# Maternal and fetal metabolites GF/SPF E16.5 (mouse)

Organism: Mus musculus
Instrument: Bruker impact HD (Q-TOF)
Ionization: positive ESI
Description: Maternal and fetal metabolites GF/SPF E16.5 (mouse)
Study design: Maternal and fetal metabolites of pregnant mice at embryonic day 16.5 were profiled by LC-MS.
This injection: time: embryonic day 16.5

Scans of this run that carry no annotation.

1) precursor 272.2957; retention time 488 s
272.294:100 255.282:6 245.085:4 241.134:6 239.102:4 238.024:5 230.003:6 229.977:4 188.121:4 179.872:4 154.940:6 147.119:4 133.103:7 131.056:7 118.989:4 87.044:7 80.949:4

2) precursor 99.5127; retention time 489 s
97.010:100 96.008:53 88.007:53 87.005:62 78.997:47 75.033:23

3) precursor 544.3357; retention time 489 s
544.343:38 542.786:11 542.353:12 539.958:13 518.975:19 499.000:13 498.492:56 496.162:11 494.415:10 494.118:11 457.163:11 449.464:10 421.140:10 412.020:10 411.036:10 320.001:11 291.187:14 263.993:11 184.956:11 184.073:100 173.074:10 124.999:13

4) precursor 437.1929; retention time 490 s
437.193:100 368.204:4 367.195:18 362.730:5 357.927:6 354.132:4 329.063:6 300.117:5 282.273:6 271.122:5 264.006:5 248.893:4 219.038:4 190.134:5 185.076:7 184.072:8 180.937:4 163.017:7 149.010:6 136.919:5 135.081:5 97.097:4

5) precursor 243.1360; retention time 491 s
243.135:100 209.979:6 202.899:6 192.916:6 186.106:6 178.997:5 159.008:6 115.033:6

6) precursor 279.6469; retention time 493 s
257.156:30 234.914:29 228.980:28 227.182:32 197.075:44 192.961:59 192.910:32 184.071:100 180.956:55 174.902:49 173.923:44 173.065:31 172.955:48 162.948:86 154.944:32 149.017:32 130.999:26 124.999:32 118.921:34 112.988:36 104.105:64 84.955:29

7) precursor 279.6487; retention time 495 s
263.250:47 256.953:58 240.128:83 238.141:53 235.943:55 234.986:53 228.974:37 197.913:63 195.968:43 184.075:38 180.963:50 174.892:50 162.947:35 158.077:43 158.039:38 136.934:72 133.052:45 130.999:42 118.922:95 112.990:53 104.112:100 91.057:42

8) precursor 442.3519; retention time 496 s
442.356:100 399.263:7 383.037:10 375.732:8 351.176:7 331.213:8 322.958:7 321.266:12 300.006:8 268.284:7 233.955:14 232.859:8 197.996:10 197.802:8 191.885:8 184.072:11 147.121:8 145.050:11 144.104:7 86.032:8 85.028:22 82.076:9

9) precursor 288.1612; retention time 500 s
286.157:14 280.021:22 279.346:12 277.159:66 269.145:16 268.148:59 267.820:15 266.048:13 265.071:12 254.147:16 241.113:13 240.106:48 239.238:13 218.875:13 190.025:12 186.999:16 184.073:100 158.042:16 136.935:19 134.970:12 132.002:12 124.999:28

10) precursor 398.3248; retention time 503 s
398.328:100 396.204:12 395.717:11 379.750:14 379.250:19 378.757:15 377.653:10 376.209:10 374.718:10 371.241:11 365.041:10 323.737:13 299.103:10 297.299:32 296.297:82 265.276:13 203.024:11 184.075:19 156.982:12 118.923:11 116.986:10 86.059:10

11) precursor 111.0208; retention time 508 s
111.021:27 109.018:61 106.018:46 101.011:42 100.010:57 99.013:75 98.947:19 98.017:21 97.011:28 96.011:52 94.132:35 88.006:46 87.004:100 83.994:28 79.996:42 79.018:25 78.999:30 77.999:54

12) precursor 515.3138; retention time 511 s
515.312:28 512.288:7 478.254:8 460.246:14 459.249:100 428.849:5 403.151:7 399.307:8 323.226:7 313.276:17 308.096:5 306.075:6 305.275:7 296.057:5 258.247:5 184.065:10 176.986:8 154.943:6 146.982:12 106.066:7 104.106:45 86.096:16

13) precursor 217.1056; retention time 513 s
217.105:100 200.174:5 177.021:7 176.976:9 176.957:6 175.996:7 174.934:5 169.961:5 166.062:5 165.010:13 156.976:6 153.936:6 151.951:14 141.000:4 136.932:7 133.977:8 129.062:5

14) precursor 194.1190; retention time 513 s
194.116:100 182.104:11 178.989:6 175.096:8 157.012:12 154.974:15 143.972:9 135.036:6 135.005:9 131.004:7 125.969:8

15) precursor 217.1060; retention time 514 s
217.105:100 204.123:2 194.985:6 193.997:5 193.965:4 181.114:7 177.011:10 174.955:4 174.905:5 150.968:6 150.954:4 135.845:3 134.886:3 133.932:15 129.070:6

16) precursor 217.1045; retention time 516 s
217.104:100 215.086:7 189.135:12 176.991:5 176.949:8 175.986:7 174.959:8 174.891:10 159.000:4 155.974:8 135.929:7

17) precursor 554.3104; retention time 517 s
554.309:69 414.296:23 413.291:100 313.275:16 282.282:4 239.235:6 175.059:8 142.025:23

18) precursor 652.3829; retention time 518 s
652.377:27 650.387:19 650.272:6 649.388:5 634.371:6 618.370:5 617.367:14 616.364:35 476.347:17 475.342:52 475.218:5 464.306:4 425.169:4 339.288:10 313.269:5 184.074:100 125.002:6

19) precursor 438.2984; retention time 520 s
438.297:100 436.786:6 420.292:11 403.132:4 381.229:4 367.186:4 284.324:3 284.289:8 280.959:4 268.300:3 267.288:7 266.284:39 192.992:3 184.075:4 155.081:4 155.006:9 154.984:4 143.980:3 142.030:4 111.115:6 109.096:3 83.088:4

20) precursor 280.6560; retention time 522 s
259.890:14 236.986:27 228.981:32 212.853:14 210.968:18 202.050:13 197.988:14 189.103:14 184.072:100 180.960:13 178.932:16 169.045:19 158.043:18 139.028:18 136.927:17 123.119:14 118.920:18 112.992:18 104.106:66 97.032:14 86.098:18 83.087:15

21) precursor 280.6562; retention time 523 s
272.159:50 272.116:31 258.998:27 252.861:60 240.090:26 224.111:39 220.969:29 216.870:27 207.021:30 197.923:32 197.013:33 192.958:43 184.071:100 167.044:73 157.884:30 156.893:33 121.099:31 120.080:35 104.107:27 95.085:35 85.100:31 83.085:37

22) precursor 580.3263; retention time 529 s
580.332:64 578.288:8 440.302:10 439.304:61 399.265:5 397.297:16 339.287:24 316.073:4 309.093:4 308.290:7 185.073:6 184.074:100 175.063:5 155.013:6 142.027:18 133.101:4 124.998:8 101.025:6

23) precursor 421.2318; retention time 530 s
421.231:100 419.255:2 419.184:8 418.768:1 413.083:1 400.303:1 399.303:2 389.065:1 372.733:1 369.143:1 349.723:2 341.050:1 322.143:2 321.145:15 271.990:1 250.802:1 246.083:1 221.052:7 191.070:1 184.068:1 162.933:1 146.982:4

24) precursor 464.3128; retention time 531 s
464.311:100 453.135:5 426.254:5 425.732:4 392.777:5 343.211:4 327.282:4 313.270:5 310.309:21 297.117:4 293.304:8 292.298:56 254.074:4 223.961:4 195.975:4 184.076:9 169.032:4 155.010:6 154.950:4 149.130:4 130.992:4 98.988:5

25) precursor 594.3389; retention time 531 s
594.341:77 592.320:5 576.324:5 519.974:4 455.331:8 454.328:26 453.319:100 451.309:9 435.308:10 411.309:6 265.250:6 247.242:5 213.078:5 197.080:4 189.078:10 185.087:4 184.106:5 184.072:57 135.117:10 115.037:8 109.100:4

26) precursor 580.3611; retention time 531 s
580.358:77 439.301:12 186.078:4 185.075:12 184.073:100 135.115:4 124.999:7 86.096:4

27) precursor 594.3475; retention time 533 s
576.331:11 480.301:7 478.328:4 456.342:5 455.336:10 453.322:9 451.303:8 436.318:6 435.312:18 411.306:14 239.242:4 185.080:5 184.073:100

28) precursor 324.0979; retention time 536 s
324.097:100 314.027:5 307.099:15 307.042:5 306.087:7 290.092:7 278.096:6 270.985:5 253.022:7 206.085:5 174.053:8 173.013:8 169.054:9 168.054:87 167.046:20 156.045:52 153.029:13 137.050:7 135.000:5 128.049:23 122.060:7 81.071:5

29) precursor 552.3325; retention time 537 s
552.331:36 549.379:5 549.327:6 534.321:20 527.002:10 503.900:7 456.079:5 431.087:4 425.703:5 412.311:22 411.310:100 411.026:19 403.776:4 296.098:4 242.122:4 237.875:5 184.073:6 159.056:7 155.181:4 130.042:5 124.997:5 99.043:15

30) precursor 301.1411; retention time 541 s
299.248:84 284.988:46 283.182:78 276.974:49 272.871:76 271.056:81 260.905:65 259.865:54 257.145:70 252.947:73 236.958:84 235.894:46 229.891:100 228.994:73 194.979:51 192.951:46 140.897:49 139.111:65 131.927:70 109.098:54 85.027:81
